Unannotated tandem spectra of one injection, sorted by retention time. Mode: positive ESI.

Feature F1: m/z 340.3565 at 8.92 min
dominant [33-100%]: 340.3540
intermediate [8-33%]: 100.0787 111.0816 135.1174 256.2693 338.3076
minor [0-8%]: 126.1366 153.1269 227.1352 303.2989

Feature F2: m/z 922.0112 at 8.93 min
dominant [33-100%]: 922.0125
intermediate [8-33%]: 190.9022 355.0634
minor [0-8%]: 109.1030 148.0474 284.8166 529.4034 555.2465 561.0109 885.7557

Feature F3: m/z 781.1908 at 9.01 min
dominant [33-100%]: 781.1886
intermediate [8-33%]: 299.0635 300.0631 301.0581 355.0671 356.0719 357.0695 360.0264
minor [0-8%]: 225.0404 361.0257

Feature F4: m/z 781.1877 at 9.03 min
dominant [33-100%]: 781.1895
intermediate [8-33%]: 285.0083 299.0583 300.0587 301.0585 355.0686 356.0720 357.0683 359.0268
minor [0-8%]: 361.0287

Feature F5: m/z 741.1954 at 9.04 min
dominant [33-100%]: 167.0561 299.0595 359.0301
intermediate [8-33%]: 149.0433 225.0420 239.0951 300.0650 344.9701 355.0725 360.0285

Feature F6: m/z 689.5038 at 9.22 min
dominant [33-100%]: 689.5067
intermediate [8-33%]: 128.0329 190.9016 435.2843 602.4834 671.4905
minor [0-8%]: 284.8168 348.2534 436.2859 603.4855

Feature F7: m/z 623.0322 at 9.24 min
dominant [33-100%]: 477.9875 540.0070 623.0303
intermediate [8-33%]: 393.9679 413.9754 415.9713 455.9873 475.9962 541.0067 558.0175

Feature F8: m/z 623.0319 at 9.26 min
dominant [33-100%]: 477.9892 540.0063 623.0293
intermediate [8-33%]: 393.9700 413.9765 415.9735 455.9874 475.9935 541.0081 558.0167

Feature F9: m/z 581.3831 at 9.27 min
dominant [33-100%]: 581.3766
intermediate [8-33%]: 463.2756
minor [0-8%]: 129.9861 162.9064 221.1550 292.1171 312.3101 369.7932 464.2213 464.2830

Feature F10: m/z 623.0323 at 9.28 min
dominant [33-100%]: 477.9891 540.0057 558.0157 623.0345
intermediate [8-33%]: 331.9528 393.9686 413.9768 415.9698 455.9873 475.9935

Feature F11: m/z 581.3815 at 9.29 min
dominant [33-100%]: 581.3804
intermediate [8-33%]: 463.2779
minor [0-8%]: 231.0311 282.2760 303.1994 314.1757 323.3029 336.1530 464.2833 527.3536

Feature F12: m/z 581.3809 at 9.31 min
dominant [33-100%]: 581.3839
intermediate [8-33%]: 463.2641 464.2865 465.2977
minor [0-8%]: 135.0857 221.1544 277.1808 279.7280 282.2773 337.1786

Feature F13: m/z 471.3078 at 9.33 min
dominant [33-100%]: 471.3071
intermediate [8-33%]: 141.0919 243.1333 353.1545 353.2064 354.2121
minor [0-8%]: 95.0906 141.0685 243.0999 273.0756

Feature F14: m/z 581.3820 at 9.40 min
dominant [33-100%]: 243.1358 581.3820
intermediate [8-33%]: 463.2792
minor [0-8%]: 244.1393 464.2783

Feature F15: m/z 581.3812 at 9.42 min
dominant [33-100%]: 243.1358 581.3804
intermediate [8-33%]: 244.1394 463.2835
minor [0-8%]: 193.0826 209.0814 282.2832 310.2485 325.3252 464.2840

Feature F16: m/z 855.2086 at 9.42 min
dominant [33-100%]: 855.2059
intermediate [8-33%]: 223.0605 285.0076 299.0598 300.0556 301.0587 355.0713 356.0690 357.0658 361.0251

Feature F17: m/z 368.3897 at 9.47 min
dominant [33-100%]: 368.3883
intermediate [8-33%]: 102.0955 172.1687
minor [0-8%]: 111.0418 114.0915 160.0210 164.0420 209.8720 307.2240 366.3818

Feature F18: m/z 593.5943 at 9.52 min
dominant [33-100%]: 310.3116
intermediate [8-33%]: 309.3223 311.3066 312.3209 327.3360
minor [0-8%]: 128.0620 195.0623 196.0774 254.1552 314.9729

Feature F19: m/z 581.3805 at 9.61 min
dominant [33-100%]: 243.1343 581.3832
intermediate [8-33%]: 244.1378 463.2815
minor [0-8%]: 464.2743

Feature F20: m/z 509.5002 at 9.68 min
dominant [33-100%]: 254.2453 282.2721
intermediate [8-33%]: 226.2141 253.2581 255.2515 271.2716 283.2768 299.3091 310.3073
minor [0-8%]: 281.2904

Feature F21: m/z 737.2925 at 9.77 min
dominant [33-100%]: 569.3832
intermediate [8-33%]: 457.2519 458.2603 569.3248 570.3812 735.4048
minor [0-8%]: 221.0866 233.1513 431.0021 571.3791

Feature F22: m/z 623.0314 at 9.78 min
dominant [33-100%]: 477.9882 540.0056 558.0147 623.0325
intermediate [8-33%]: 393.9703 413.9736 415.9696 455.9865 475.9899 541.0131

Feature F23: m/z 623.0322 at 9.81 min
dominant [33-100%]: 477.9868 540.0038 558.0132 623.0314
intermediate [8-33%]: 351.9607 393.9709 413.9718 455.9873 475.9950 541.0077

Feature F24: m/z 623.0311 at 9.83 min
dominant [33-100%]: 477.9910 540.0052 623.0299
intermediate [8-33%]: 331.9495 393.9720 413.9765 415.9746 455.9883 475.9923 558.0167

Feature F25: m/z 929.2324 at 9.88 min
dominant [33-100%]: 355.0682 929.2290
intermediate [8-33%]: 223.0630 299.0638 300.0633 356.0657 357.0662 359.0292 360.0363 371.1015

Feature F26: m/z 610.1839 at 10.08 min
dominant [33-100%]: 167.0552 239.0952 285.0084 299.0621 355.0678
intermediate [8-33%]: 286.0102 310.3112 356.0702 357.0660 418.9869

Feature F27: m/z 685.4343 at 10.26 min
dominant [33-100%]: 685.4338

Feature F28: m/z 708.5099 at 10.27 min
dominant [33-100%]: 495.2649 496.2662 551.3267 552.3306 607.3870 663.4484
intermediate [8-33%]: 439.2018 608.3894 664.4542
minor [0-8%]: 553.3254

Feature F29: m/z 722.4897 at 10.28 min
dominant [33-100%]: 685.4348
intermediate [8-33%]: 495.2629 551.3245 552.3353 607.3818 663.4517
minor [0-8%]: 439.2020 496.2722 608.3989 686.4418

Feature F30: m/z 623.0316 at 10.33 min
dominant [33-100%]: 477.9816 540.0074 623.0328
intermediate [8-33%]: 393.9690 413.9756 415.9644 455.9962 475.9958 541.0176 558.0140

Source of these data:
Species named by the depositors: Coral
Acquired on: Q Exactive
Dataset: Coral Organelles
